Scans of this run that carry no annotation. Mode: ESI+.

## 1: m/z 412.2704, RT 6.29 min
- Masse 398.316, Int. 71
- Masse 397.312, Int. 285
- Masse 395.226, Int. 101
- Masse 358.280, Int. 314
- Masse 357.279, Int. 999
- Masse 339.277, Int. 47
- Masse 275.201, Int. 86
- Masse 261.190, Int. 60
- Masse 249.186, Int. 45
- Masse 247.170, Int. 78
- Masse 215.182, Int. 94
- Masse 211.150, Int. 48
- Masse 195.133, Int. 48
- Masse 181.125, Int. 50
- Masse 161.134, Int. 45
- Masse 147.118, Int. 46
- Masse 145.097, Int. 54
- Masse 109.101, Int. 47

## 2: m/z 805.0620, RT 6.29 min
- Masse 609.422, Int. 48
- Masse 608.922, Int. 86
- Masse 608.419, Int. 138
- Masse 433.293, Int. 145
- Masse 416.286, Int. 187
- Masse 415.282, Int. 999

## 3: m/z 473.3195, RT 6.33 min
- Masse 473.324, Int. 999
- Masse 471.304, Int. 64
- Masse 468.265, Int. 26
- Masse 465.249, Int. 28
- Masse 449.258, Int. 102
- Masse 447.246, Int. 167
- Masse 438.271, Int. 29
- Masse 437.263, Int. 94
- Masse 431.246, Int. 192
- Masse 429.228, Int. 112
- Masse 415.281, Int. 79
- Masse 413.236, Int. 72
- Masse 395.228, Int. 28
- Masse 375.213, Int. 29
- Masse 198.106, Int. 29
- Masse 166.056, Int. 29
- Masse 107.087, Int. 43
- Masse 80.949, Int. 44

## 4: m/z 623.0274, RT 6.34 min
- Masse 623.032, Int. 999
- Masse 558.018, Int. 276
- Masse 541.009, Int. 109
- Masse 540.006, Int. 899
- Masse 477.989, Int. 319
- Masse 475.994, Int. 188
- Masse 457.980, Int. 59
- Masse 455.988, Int. 109
- Masse 415.974, Int. 115
- Masse 413.978, Int. 86
- Masse 393.972, Int. 123
- Masse 351.960, Int. 52
- Masse 331.955, Int. 77
- Masse 289.944, Int. 63
- Masse 269.939, Int. 41

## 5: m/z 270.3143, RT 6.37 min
- Masse 270.315, Int. 999
- Masse 187.222, Int. 41
- Masse 186.221, Int. 268
- Masse 184.205, Int. 100
- Masse 131.006, Int. 41
- Masse 102.129, Int. 101
- Masse 56.965, Int. 40

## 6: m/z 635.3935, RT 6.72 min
- Masse 635.397, Int. 999
- Masse 577.408, Int. 74
- Masse 417.011, Int. 36
- Masse 136.923, Int. 49

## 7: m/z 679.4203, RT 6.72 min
- Masse 679.424, Int. 999
- Masse 621.445, Int. 50
- Masse 378.947, Int. 52

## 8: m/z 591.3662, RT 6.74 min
- Masse 591.373, Int. 999
- Masse 533.369, Int. 97
- Masse 389.945, Int. 42
- Masse 343.165, Int. 57
- Masse 149.015, Int. 61

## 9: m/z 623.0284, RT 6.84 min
- Masse 623.032, Int. 999
- Masse 558.020, Int. 244
- Masse 541.006, Int. 78
- Masse 540.005, Int. 825
- Masse 477.989, Int. 298
- Masse 475.995, Int. 171
- Masse 457.981, Int. 54
- Masse 455.988, Int. 153
- Masse 415.972, Int. 91
- Masse 413.979, Int. 88
- Masse 393.973, Int. 162
- Masse 351.958, Int. 40
- Masse 331.953, Int. 89
- Masse 289.941, Int. 53

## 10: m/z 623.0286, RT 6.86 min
- Masse 623.033, Int. 999
- Masse 558.017, Int. 297
- Masse 541.009, Int. 108
- Masse 540.006, Int. 837
- Masse 477.988, Int. 250
- Masse 475.993, Int. 160
- Masse 457.983, Int. 54
- Masse 455.989, Int. 146
- Masse 415.973, Int. 80
- Masse 413.976, Int. 93
- Masse 393.971, Int. 151
- Masse 351.963, Int. 43
- Masse 331.954, Int. 57

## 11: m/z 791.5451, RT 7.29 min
- Masse 791.549, Int. 785
- Masse 453.274, Int. 46
- Masse 452.278, Int. 335
- Masse 451.273, Int. 999
- Masse 434.269, Int. 104
- Masse 433.263, Int. 553
- Masse 416.254, Int. 80
- Masse 415.251, Int. 304
- Masse 359.294, Int. 72

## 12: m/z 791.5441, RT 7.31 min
- Masse 791.549, Int. 806
- Masse 453.278, Int. 55
- Masse 452.277, Int. 290
- Masse 451.274, Int. 999
- Masse 434.268, Int. 112
- Masse 433.262, Int. 419
- Masse 416.253, Int. 62
- Masse 415.253, Int. 349
- Masse 359.293, Int. 144

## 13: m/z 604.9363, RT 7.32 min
- Masse 451.275, Int. 105
- Masse 433.263, Int. 190
- Masse 416.259, Int. 47
- Masse 415.256, Int. 161
- Masse 360.298, Int. 303
- Masse 359.295, Int. 999
- Masse 358.285, Int. 43
- Masse 357.286, Int. 83
- Masse 341.291, Int. 54
- Masse 323.271, Int. 65
- Masse 263.202, Int. 58
- Masse 209.154, Int. 95
- Masse 195.139, Int. 123
- Masse 181.124, Int. 50
- Masse 149.132, Int. 71
- Masse 135.118, Int. 42
- Masse 123.120, Int. 73
- Masse 83.086, Int. 48

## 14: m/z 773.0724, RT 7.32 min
- Masse 755.526, Int. 49
- Masse 400.290, Int. 230
- Masse 399.287, Int. 999
- Masse 360.302, Int. 53
- Masse 359.296, Int. 178

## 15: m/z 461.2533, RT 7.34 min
- Masse 453.268, Int. 54
- Masse 452.282, Int. 170
- Masse 451.275, Int. 874
- Masse 435.275, Int. 54
- Masse 434.271, Int. 137
- Masse 433.264, Int. 999
- Masse 416.252, Int. 138
- Masse 415.253, Int. 691
- Masse 403.262, Int. 73
- Masse 398.250, Int. 156
- Masse 397.243, Int. 392
- Masse 257.106, Int. 65
- Masse 80.949, Int. 60

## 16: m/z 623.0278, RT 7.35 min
- Masse 623.032, Int. 999
- Masse 558.017, Int. 221
- Masse 541.007, Int. 82
- Masse 540.006, Int. 827
- Masse 477.989, Int. 259
- Masse 475.995, Int. 162
- Masse 457.985, Int. 41
- Masse 455.986, Int. 100
- Masse 415.974, Int. 78
- Masse 413.977, Int. 80
- Masse 393.972, Int. 128
- Masse 353.956, Int. 38
- Masse 351.959, Int. 44
- Masse 331.951, Int. 56
- Masse 291.940, Int. 48
- Masse 289.945, Int. 53
- Masse 269.937, Int. 39

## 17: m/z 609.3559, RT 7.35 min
- Masse 609.362, Int. 999
- Masse 607.432, Int. 34
- Masse 606.422, Int. 86
- Masse 567.334, Int. 22
- Masse 563.223, Int. 25
- Masse 535.175, Int. 28
- Masse 416.271, Int. 26
- Masse 325.153, Int. 26
- Masse 313.162, Int. 33
- Masse 196.148, Int. 22
- Masse 149.013, Int. 29

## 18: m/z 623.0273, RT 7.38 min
- Masse 623.031, Int. 999
- Masse 559.020, Int. 40
- Masse 558.016, Int. 255
- Masse 541.009, Int. 95
- Masse 540.005, Int. 808
- Masse 477.989, Int. 292
- Masse 475.995, Int. 139
- Masse 457.982, Int. 50
- Masse 455.989, Int. 148
- Masse 415.972, Int. 113
- Masse 413.976, Int. 108
- Masse 393.971, Int. 154
- Masse 351.960, Int. 43
- Masse 331.956, Int. 86
- Masse 289.944, Int. 72

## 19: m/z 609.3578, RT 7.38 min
- Masse 609.359, Int. 999
- Masse 607.439, Int. 54
- Masse 606.433, Int. 118
- Masse 580.327, Int. 39
- Masse 564.223, Int. 43
- Masse 563.225, Int. 39
- Masse 551.345, Int. 51
- Masse 551.232, Int. 48
- Masse 544.778, Int. 42
- Masse 325.147, Int. 60
- Masse 313.152, Int. 54
- Masse 202.082, Int. 90

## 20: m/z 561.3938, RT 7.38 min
- Masse 561.397, Int. 999
- Masse 519.233, Int. 39
- Masse 492.236, Int. 45
- Masse 455.201, Int. 49
- Masse 452.024, Int. 38
- Masse 351.184, Int. 38
- Masse 319.060, Int. 37

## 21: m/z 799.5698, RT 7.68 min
- Masse 797.558, Int. 42
- Masse 746.546, Int. 103
- Masse 745.547, Int. 65
- Masse 727.529, Int. 43
- Masse 709.519, Int. 92
- Masse 375.277, Int. 42
- Masse 374.277, Int. 98
- Masse 373.271, Int. 135
- Masse 356.268, Int. 305
- Masse 355.267, Int. 999
- Masse 353.252, Int. 43
- Masse 337.250, Int. 53
- Masse 245.150, Int. 66
- Masse 226.948, Int. 53

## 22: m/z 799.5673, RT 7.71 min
- Masse 795.548, Int. 44
- Masse 728.527, Int. 56
- Masse 727.538, Int. 155
- Masse 710.526, Int. 71
- Masse 709.521, Int. 84
- Masse 374.279, Int. 58
- Masse 373.274, Int. 156
- Masse 357.269, Int. 52
- Masse 356.265, Int. 198
- Masse 355.262, Int. 999
- Masse 216.931, Int. 44
- Masse 179.070, Int. 52

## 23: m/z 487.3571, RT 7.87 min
- Masse 487.360, Int. 999
- Masse 216.922, Int. 37
- Masse 132.966, Int. 30

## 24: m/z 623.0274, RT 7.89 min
- Masse 623.032, Int. 992
- Masse 558.016, Int. 274
- Masse 541.009, Int. 99
- Masse 540.006, Int. 999
- Masse 477.990, Int. 334
- Masse 475.992, Int. 172
- Masse 455.991, Int. 133
- Masse 415.972, Int. 123
- Masse 413.978, Int. 103
- Masse 393.972, Int. 163
- Masse 353.955, Int. 53
- Masse 351.959, Int. 46
- Masse 331.954, Int. 111
- Masse 289.943, Int. 56

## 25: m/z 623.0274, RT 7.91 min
- Masse 623.033, Int. 999
- Masse 559.021, Int. 43
- Masse 558.016, Int. 260
- Masse 541.009, Int. 93
- Masse 540.006, Int. 826
- Masse 478.993, Int. 39
- Masse 477.989, Int. 326
- Masse 475.993, Int. 186
- Masse 457.982, Int. 48
- Masse 455.987, Int. 167
- Masse 415.972, Int. 91
- Masse 413.975, Int. 105
- Masse 393.971, Int. 178
- Masse 353.958, Int. 50
- Masse 351.961, Int. 59
- Masse 331.954, Int. 61

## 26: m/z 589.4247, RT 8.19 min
- Masse 589.430, Int. 999
- Masse 558.007, Int. 44
- Masse 64.978, Int. 39

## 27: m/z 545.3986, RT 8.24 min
- Masse 545.400, Int. 999
- Masse 346.862, Int. 51
- Masse 319.109, Int. 57
- Masse 119.095, Int. 51
- Masse 103.043, Int. 55

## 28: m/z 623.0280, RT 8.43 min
- Masse 623.032, Int. 999
- Masse 558.017, Int. 313
- Masse 541.009, Int. 91
- Masse 540.006, Int. 894
- Masse 478.992, Int. 53
- Masse 477.992, Int. 355
- Masse 475.996, Int. 169
- Masse 455.989, Int. 107
- Masse 415.974, Int. 81
- Masse 413.979, Int. 100
- Masse 395.966, Int. 48
- Masse 393.970, Int. 160
- Masse 373.967, Int. 43
- Masse 351.962, Int. 59
- Masse 331.954, Int. 90

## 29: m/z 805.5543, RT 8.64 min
- Masse 805.561, Int. 999
- Masse 115.073, Int. 36

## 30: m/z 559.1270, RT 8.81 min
- Masse 559.129, Int. 999

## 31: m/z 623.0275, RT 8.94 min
- Masse 623.032, Int. 999
- Masse 558.017, Int. 274
- Masse 541.011, Int. 103
- Masse 540.007, Int. 763
- Masse 477.990, Int. 309
- Masse 475.994, Int. 146
- Masse 457.985, Int. 44
- Masse 455.988, Int. 141
- Masse 415.972, Int. 105
- Masse 413.976, Int. 64
- Masse 393.971, Int. 95
- Masse 351.962, Int. 39
- Masse 331.955, Int. 54

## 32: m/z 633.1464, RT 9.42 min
- Masse 633.149, Int. 999
- Masse 391.208, Int. 50
- Masse 299.060, Int. 52
- Masse 242.851, Int. 62
- Masse 223.068, Int. 54
- Masse 200.953, Int. 50
- Masse 191.067, Int. 57
- Masse 115.971, Int. 60

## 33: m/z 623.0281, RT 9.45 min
- Masse 623.031, Int. 999
- Masse 558.017, Int. 289
- Masse 541.009, Int. 122
- Masse 540.006, Int. 786
- Masse 478.983, Int. 46
- Masse 477.988, Int. 312
- Masse 475.994, Int. 187
- Masse 457.984, Int. 59
- Masse 455.985, Int. 162
- Masse 415.974, Int. 135
- Masse 413.979, Int. 122
- Masse 393.972, Int. 186
- Masse 353.952, Int. 51
- Masse 351.958, Int. 51
- Masse 331.956, Int. 63

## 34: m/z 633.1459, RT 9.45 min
- Masse 633.149, Int. 999
- Masse 359.071, Int. 15
- Masse 357.066, Int. 15
- Masse 301.059, Int. 15
- Masse 223.066, Int. 33

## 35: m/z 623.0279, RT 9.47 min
- Masse 623.032, Int. 999
- Masse 558.021, Int. 293
- Masse 541.008, Int. 109
- Masse 540.006, Int. 780
- Masse 477.988, Int. 325
- Masse 475.993, Int. 170
- Masse 457.980, Int. 48
- Masse 455.990, Int. 116
- Masse 415.974, Int. 88
- Masse 413.978, Int. 102
- Masse 393.971, Int. 116
- Masse 373.964, Int. 36
- Masse 353.953, Int. 42
- Masse 351.959, Int. 49
- Masse 331.954, Int. 52

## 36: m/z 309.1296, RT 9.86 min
- Masse 253.144, Int. 591
- Masse 235.095, Int. 491
- Masse 191.108, Int. 516
- Masse 150.066, Int. 516
- Masse 125.097, Int. 999
- Masse 121.098, Int. 916
- Masse 102.091, Int. 991
- Masse 97.102, Int. 799
- Masse 88.077, Int. 749
- Masse 80.948, Int. 941

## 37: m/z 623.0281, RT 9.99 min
- Masse 623.032, Int. 999
- Masse 558.016, Int. 282
- Masse 541.010, Int. 125
- Masse 540.006, Int. 905
- Masse 478.984, Int. 43
- Masse 477.990, Int. 329
- Masse 475.992, Int. 170
- Masse 457.984, Int. 50
- Masse 455.986, Int. 142
- Masse 415.974, Int. 119
- Masse 413.977, Int. 100
- Masse 393.970, Int. 183
- Masse 353.958, Int. 50
- Masse 351.960, Int. 70
- Masse 331.953, Int. 80
- Masse 289.944, Int. 51

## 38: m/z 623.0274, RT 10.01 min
- Masse 623.031, Int. 999
- Masse 558.016, Int. 268
- Masse 541.006, Int. 99
- Masse 540.005, Int. 874
- Masse 478.988, Int. 49
- Masse 477.991, Int. 310
- Masse 475.993, Int. 142
- Masse 457.980, Int. 49
- Masse 455.987, Int. 133
- Masse 415.974, Int. 96
- Masse 413.978, Int. 79
- Masse 395.970, Int. 36
- Masse 393.971, Int. 141
- Masse 351.961, Int. 52
- Masse 331.953, Int. 81
- Masse 289.944, Int. 38

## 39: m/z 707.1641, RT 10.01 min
- Masse 707.169, Int. 999
- Masse 361.024, Int. 25
- Masse 351.174, Int. 22

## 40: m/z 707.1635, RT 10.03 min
- Masse 707.170, Int. 999
- Masse 551.333, Int. 9
- Masse 431.081, Int. 10
- Masse 372.120, Int. 15
- Masse 361.023, Int. 9
- Masse 357.066, Int. 21
- Masse 356.065, Int. 20
- Masse 355.070, Int. 27
- Masse 302.065, Int. 10
- Masse 299.061, Int. 18
- Masse 287.006, Int. 8
- Masse 286.010, Int. 13
- Masse 268.999, Int. 9
- Masse 251.135, Int. 9
- Masse 247.166, Int. 9
- Masse 226.044, Int. 9
- Masse 225.046, Int. 13
- Masse 107.970, Int. 9

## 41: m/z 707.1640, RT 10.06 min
- Masse 707.167, Int. 999
- Masse 369.787, Int. 13
- Masse 358.070, Int. 20
- Masse 357.068, Int. 36
- Masse 356.072, Int. 13
- Masse 355.074, Int. 23
- Masse 342.013, Int. 15
- Masse 324.778, Int. 13
- Masse 299.059, Int. 22
- Masse 278.155, Int. 17
- Masse 253.116, Int. 13
- Masse 237.113, Int. 17
- Masse 225.063, Int. 17
- Masse 190.903, Int. 25

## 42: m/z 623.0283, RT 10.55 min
- Masse 623.032, Int. 999
- Masse 559.024, Int. 36
- Masse 558.017, Int. 212
- Masse 541.010, Int. 61
- Masse 540.006, Int. 826
- Masse 478.992, Int. 38
- Masse 477.989, Int. 286
- Masse 475.993, Int. 160
- Masse 455.986, Int. 136
- Masse 415.970, Int. 108
- Masse 413.976, Int. 102
- Masse 393.970, Int. 139
- Masse 351.959, Int. 55
- Masse 331.955, Int. 62

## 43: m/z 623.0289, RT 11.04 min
- Masse 623.032, Int. 919
- Masse 558.015, Int. 360
- Masse 541.008, Int. 135
- Masse 540.007, Int. 999
- Masse 478.981, Int. 43
- Masse 477.990, Int. 333
- Masse 475.994, Int. 218
- Masse 455.988, Int. 206
- Masse 415.970, Int. 152
- Masse 413.980, Int. 94
- Masse 393.972, Int. 202
- Masse 373.974, Int. 45
- Masse 353.954, Int. 43
- Masse 351.957, Int. 102
- Masse 331.956, Int. 110
- Masse 125.990, Int. 57

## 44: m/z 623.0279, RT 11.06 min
- Masse 623.032, Int. 999
- Masse 559.025, Int. 51
- Masse 558.015, Int. 330
- Masse 541.007, Int. 81
- Masse 540.005, Int. 831
- Masse 477.989, Int. 281
- Masse 475.992, Int. 162
- Masse 457.984, Int. 43
- Masse 455.988, Int. 102
- Masse 416.968, Int. 37
- Masse 415.974, Int. 85
- Masse 413.977, Int. 112
- Masse 393.971, Int. 155
- Masse 351.963, Int. 55
- Masse 333.955, Int. 45
- Masse 331.957, Int. 77
- Masse 329.960, Int. 61
- Masse 289.943, Int. 48

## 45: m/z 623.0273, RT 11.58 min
- Masse 623.032, Int. 999
- Masse 558.018, Int. 319
- Masse 541.015, Int. 124
- Masse 540.008, Int. 756
- Masse 477.989, Int. 275
- Masse 475.990, Int. 229
- Masse 457.980, Int. 74
- Masse 455.987, Int. 211
- Masse 415.973, Int. 85
- Masse 413.971, Int. 69
- Masse 393.973, Int. 197
- Masse 373.966, Int. 51
- Masse 371.972, Int. 61
- Masse 353.957, Int. 47
- Masse 351.954, Int. 47
- Masse 331.952, Int. 86
- Masse 290.926, Int. 47
- Masse 200.954, Int. 44

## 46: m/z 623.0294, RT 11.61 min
- Masse 623.032, Int. 999
- Masse 558.017, Int. 394
- Masse 541.009, Int. 134
- Masse 540.008, Int. 910
- Masse 477.984, Int. 270
- Masse 475.992, Int. 228
- Masse 455.987, Int. 227
- Masse 416.965, Int. 40
- Masse 415.976, Int. 141
- Masse 413.979, Int. 64
- Masse 393.976, Int. 219
- Masse 391.973, Int. 38
- Masse 351.957, Int. 55
- Masse 331.958, Int. 82
- Masse 290.932, Int. 69
- Masse 289.942, Int. 60
- Masse 288.934, Int. 56
- Masse 274.931, Int. 48

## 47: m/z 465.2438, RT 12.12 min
- Masse 465.241, Int. 304
- Masse 463.271, Int. 91
- Masse 463.229, Int. 89
- Masse 295.157, Int. 86
- Masse 277.139, Int. 86
- Masse 251.124, Int. 97
- Masse 237.111, Int. 129
- Masse 235.132, Int. 81
- Masse 226.951, Int. 223
- Masse 209.077, Int. 94
- Masse 181.083, Int. 94
- Masse 177.090, Int. 99
- Masse 158.965, Int. 430
- Masse 123.041, Int. 132
- Masse 107.967, Int. 96
- Masse 90.977, Int. 999
- Masse 80.948, Int. 183
- Masse 64.978, Int. 113

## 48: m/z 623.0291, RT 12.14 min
- Masse 623.031, Int. 951
- Masse 558.015, Int. 317
- Masse 540.007, Int. 999
- Masse 478.987, Int. 59
- Masse 477.989, Int. 352
- Masse 475.990, Int. 121
- Masse 457.984, Int. 53
- Masse 455.986, Int. 203
- Masse 415.974, Int. 114
- Masse 413.981, Int. 127
- Masse 393.970, Int. 124
- Masse 353.956, Int. 69
- Masse 351.961, Int. 61
- Masse 331.953, Int. 106
- Masse 226.949, Int. 80
- Masse 216.922, Int. 72
- Masse 158.964, Int. 48
- Masse 80.948, Int. 48

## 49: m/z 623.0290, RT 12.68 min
- Masse 623.032, Int. 999
- Masse 558.019, Int. 176
- Masse 541.004, Int. 160
- Masse 540.006, Int. 817
- Masse 477.990, Int. 352
- Masse 475.989, Int. 165
- Masse 457.989, Int. 95
- Masse 455.990, Int. 132
- Masse 415.974, Int. 104
- Masse 413.978, Int. 106
- Masse 393.970, Int. 196
- Masse 351.962, Int. 122
- Masse 331.955, Int. 165
- Masse 289.945, Int. 64
- Masse 226.951, Int. 103
- Masse 200.954, Int. 50
- Masse 158.964, Int. 62
- Masse 90.976, Int. 108

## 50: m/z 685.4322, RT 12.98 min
- Masse 685.437, Int. 999
- Masse 514.295, Int. 22
- Masse 311.110, Int. 23
- Masse 310.832, Int. 21
- Masse 226.952, Int. 131
- Masse 218.921, Int. 36
- Masse 216.926, Int. 101
- Masse 209.080, Int. 32
- Masse 208.892, Int. 26
- Masse 158.963, Int. 30
- Masse 64.976, Int. 19

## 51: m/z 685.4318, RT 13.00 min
- Masse 685.436, Int. 999
- Masse 683.633, Int. 32
- Masse 410.871, Int. 20
- Masse 226.951, Int. 120
- Masse 216.923, Int. 93
- Masse 215.031, Int. 22
- Masse 200.954, Int. 29
- Masse 158.967, Int. 46
- Masse 123.041, Int. 19
- Masse 64.978, Int. 23

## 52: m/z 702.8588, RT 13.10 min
- Masse 495.282, Int. 42
- Masse 430.912, Int. 81
- Masse 362.925, Int. 223
- Masse 294.941, Int. 48
- Masse 280.899, Int. 42
- Masse 226.951, Int. 999
- Masse 216.923, Int. 151
- Masse 200.953, Int. 79
- Masse 158.965, Int. 179
- Masse 90.977, Int. 62

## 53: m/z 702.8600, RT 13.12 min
- Masse 430.924, Int. 67
- Masse 362.931, Int. 165
- Masse 226.953, Int. 999
- Masse 200.951, Int. 50
- Masse 158.964, Int. 162
- Masse 90.977, Int. 82

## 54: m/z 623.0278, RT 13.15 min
- Masse 623.033, Int. 999
- Masse 559.023, Int. 79
- Masse 558.017, Int. 285
- Masse 541.010, Int. 176
- Masse 540.006, Int. 968
- Masse 477.990, Int. 297
- Masse 475.991, Int. 215
- Masse 455.989, Int. 110
- Masse 415.970, Int. 175
- Masse 413.977, Int. 176
- Masse 393.968, Int. 116
- Masse 351.964, Int. 112
- Masse 227.961, Int. 75
- Masse 226.951, Int. 412
- Masse 216.924, Int. 343
- Masse 200.952, Int. 126
- Masse 158.963, Int. 213
- Masse 90.977, Int. 229

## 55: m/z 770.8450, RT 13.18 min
- Masse 498.899, Int. 43
- Masse 430.913, Int. 311
- Masse 362.927, Int. 320
- Masse 294.941, Int. 72
- Masse 227.958, Int. 46
- Masse 226.952, Int. 999
- Masse 158.964, Int. 175

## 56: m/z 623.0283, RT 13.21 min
- Masse 623.032, Int. 978
- Masse 559.017, Int. 56
- Masse 558.013, Int. 220
- Masse 541.008, Int. 84
- Masse 540.006, Int. 999
- Masse 478.981, Int. 42
- Masse 477.992, Int. 419
- Masse 475.993, Int. 216
- Masse 457.984, Int. 79
- Masse 455.987, Int. 216
- Masse 415.971, Int. 135
- Masse 413.976, Int. 106
- Masse 393.973, Int. 109
- Masse 352.946, Int. 58
- Masse 351.957, Int. 59
- Masse 333.946, Int. 42
- Masse 331.951, Int. 55
- Masse 280.894, Int. 40

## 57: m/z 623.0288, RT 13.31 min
- Masse 623.032, Int. 999
- Masse 558.017, Int. 247
- Masse 541.009, Int. 67
- Masse 540.006, Int. 772
- Masse 477.990, Int. 284
- Masse 475.993, Int. 112
- Masse 457.983, Int. 56
- Masse 455.988, Int. 89
- Masse 415.975, Int. 74
- Masse 413.978, Int. 78
- Masse 393.971, Int. 108
- Masse 351.960, Int. 52
- Masse 331.951, Int. 70

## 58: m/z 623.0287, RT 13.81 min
- Masse 623.031, Int. 999
- Masse 558.017, Int. 322
- Masse 541.008, Int. 102
- Masse 540.007, Int. 824
- Masse 478.985, Int. 50
- Masse 477.990, Int. 334
- Masse 475.993, Int. 165
- Masse 455.990, Int. 167
- Masse 415.973, Int. 122
- Masse 413.977, Int. 116
- Masse 393.972, Int. 157
- Masse 353.956, Int. 39
- Masse 351.960, Int. 60
- Masse 331.954, Int. 63
- Masse 289.943, Int. 47

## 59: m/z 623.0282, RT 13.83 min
- Masse 623.032, Int. 999
- Masse 558.017, Int. 281
- Masse 541.008, Int. 87
- Masse 540.007, Int. 843
- Masse 477.989, Int. 290
- Masse 475.993, Int. 140
- Masse 457.985, Int. 50
- Masse 455.990, Int. 145
- Masse 415.973, Int. 97
- Masse 413.975, Int. 85
- Masse 395.967, Int. 61
- Masse 393.972, Int. 133
- Masse 351.961, Int. 66
- Masse 331.955, Int. 53

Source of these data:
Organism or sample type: Homo sapiens
Acquired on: maXis
Study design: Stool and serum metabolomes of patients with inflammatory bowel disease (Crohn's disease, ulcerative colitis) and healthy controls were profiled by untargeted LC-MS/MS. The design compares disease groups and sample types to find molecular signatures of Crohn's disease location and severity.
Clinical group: Crohn's disease
Material: feces
Data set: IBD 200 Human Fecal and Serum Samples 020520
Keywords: human, fecal, IBD
